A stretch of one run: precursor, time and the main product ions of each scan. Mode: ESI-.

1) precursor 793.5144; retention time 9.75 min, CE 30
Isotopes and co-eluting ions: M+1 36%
#mz	rel_int %
793.5165	100

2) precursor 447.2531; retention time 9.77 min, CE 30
#mz	rel_int %
279.2329	100

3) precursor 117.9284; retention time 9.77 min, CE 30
#mz	rel_int %
100.9242	100

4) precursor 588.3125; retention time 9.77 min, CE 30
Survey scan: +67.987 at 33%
#mz	rel_int %
265.7602	100

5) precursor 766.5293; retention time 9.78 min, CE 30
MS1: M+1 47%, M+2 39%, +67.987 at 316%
#mz	rel_int %
730.5435	100

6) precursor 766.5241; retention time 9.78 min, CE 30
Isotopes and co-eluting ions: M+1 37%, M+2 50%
#mz	rel_int %
730.5471	100

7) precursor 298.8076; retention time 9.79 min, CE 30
#mz	rel_int %
126.9054	100

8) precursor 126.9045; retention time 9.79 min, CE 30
#mz	rel_int %
126.9041	100

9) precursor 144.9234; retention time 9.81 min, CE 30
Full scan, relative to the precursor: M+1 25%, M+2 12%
#mz	rel_int %
100.9331	100

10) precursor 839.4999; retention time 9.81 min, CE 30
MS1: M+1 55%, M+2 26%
#mz	rel_int %
839.5007	100
521.4253	4

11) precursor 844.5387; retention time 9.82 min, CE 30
#mz	rel_int %
844.5338	100
564.7984	6

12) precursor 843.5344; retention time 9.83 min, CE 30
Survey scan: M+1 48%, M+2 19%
#mz	rel_int %
843.5317	100

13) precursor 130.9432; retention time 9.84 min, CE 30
#mz	rel_int %
100.9335	100

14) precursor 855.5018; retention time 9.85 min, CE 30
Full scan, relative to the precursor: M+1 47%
#mz	rel_int %
855.5054	100
241.0119	26

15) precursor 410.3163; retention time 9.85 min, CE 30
#mz	rel_int %
410.3149	100
336.2408	10

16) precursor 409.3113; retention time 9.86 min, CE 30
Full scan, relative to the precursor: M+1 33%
#mz	rel_int %
409.3112	100
335.2371	4

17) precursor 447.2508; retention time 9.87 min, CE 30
#mz	rel_int %
279.2307	100

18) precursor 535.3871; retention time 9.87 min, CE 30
#mz	rel_int %
260.6981	100

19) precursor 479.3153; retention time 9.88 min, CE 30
#mz	rel_int %
311.2952	100

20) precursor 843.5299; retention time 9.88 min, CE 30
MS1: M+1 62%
#mz	rel_int %
843.5330	100
415.4386	6
708.9807	4

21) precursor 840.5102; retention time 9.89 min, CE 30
#mz	rel_int %
840.5049	100
236.6101	7

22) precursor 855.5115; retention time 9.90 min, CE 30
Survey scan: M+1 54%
#mz	rel_int %
855.5052	100
415.2227	18
125.2752	10

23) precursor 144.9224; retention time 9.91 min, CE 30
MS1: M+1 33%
#mz	rel_int %
100.9326	100
131.8869	20

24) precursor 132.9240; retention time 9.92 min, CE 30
#mz	rel_int %
100.9295	100

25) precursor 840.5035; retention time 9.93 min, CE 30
#mz	rel_int %
840.5034	100
252.2964	7

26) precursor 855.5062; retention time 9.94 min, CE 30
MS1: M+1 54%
#mz	rel_int %
855.5067	100
853.4078	9

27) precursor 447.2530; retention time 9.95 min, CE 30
#mz	rel_int %
279.2325	100

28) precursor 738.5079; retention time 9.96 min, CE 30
#mz	rel_int %
279.2332	100
738.5069	65

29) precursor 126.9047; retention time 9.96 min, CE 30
#mz	rel_int %
126.9053	100

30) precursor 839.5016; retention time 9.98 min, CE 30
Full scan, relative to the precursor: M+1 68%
#mz	rel_int %
839.5018	100

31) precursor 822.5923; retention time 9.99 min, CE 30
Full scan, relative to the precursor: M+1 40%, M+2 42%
#mz	rel_int %
786.6161	100
382.3355	37

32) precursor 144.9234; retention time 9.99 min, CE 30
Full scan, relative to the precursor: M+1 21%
#mz	rel_int %
100.9333	100

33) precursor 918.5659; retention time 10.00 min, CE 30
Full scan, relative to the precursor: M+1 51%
#mz	rel_int %
130.9435	100

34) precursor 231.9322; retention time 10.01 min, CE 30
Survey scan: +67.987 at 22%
#mz	rel_int %
213.6982	100

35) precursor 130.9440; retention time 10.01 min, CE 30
#mz	rel_int %
100.9340	100

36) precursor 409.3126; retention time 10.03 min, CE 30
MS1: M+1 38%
#mz	rel_int %
409.3105	100

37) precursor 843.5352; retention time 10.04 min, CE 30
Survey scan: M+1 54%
#mz	rel_int %
843.5304	100

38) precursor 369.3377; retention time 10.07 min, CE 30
#mz	rel_int %
323.3314	100

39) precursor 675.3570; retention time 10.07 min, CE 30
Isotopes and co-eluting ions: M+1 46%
#mz	rel_int %
657.3447	100
116.9283	74

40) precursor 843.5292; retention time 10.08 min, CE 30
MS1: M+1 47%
#mz	rel_int %
843.5309	100

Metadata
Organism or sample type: Ipomoea batatas
MS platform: Shimadzu LCMS-9030
Preparation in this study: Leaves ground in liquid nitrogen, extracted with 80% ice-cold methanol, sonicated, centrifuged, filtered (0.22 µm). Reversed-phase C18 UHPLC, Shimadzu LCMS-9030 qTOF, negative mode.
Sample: extract: 80% methanol; method: reversed-phase C18, negative mode, Shimadzu LCMS-9030 qTOF; strain: Atacama; material: leaves; chromatography: Reversed phase; Shim pack Velox C18 (100 x 2.1 mm, 2.7 um)
Title: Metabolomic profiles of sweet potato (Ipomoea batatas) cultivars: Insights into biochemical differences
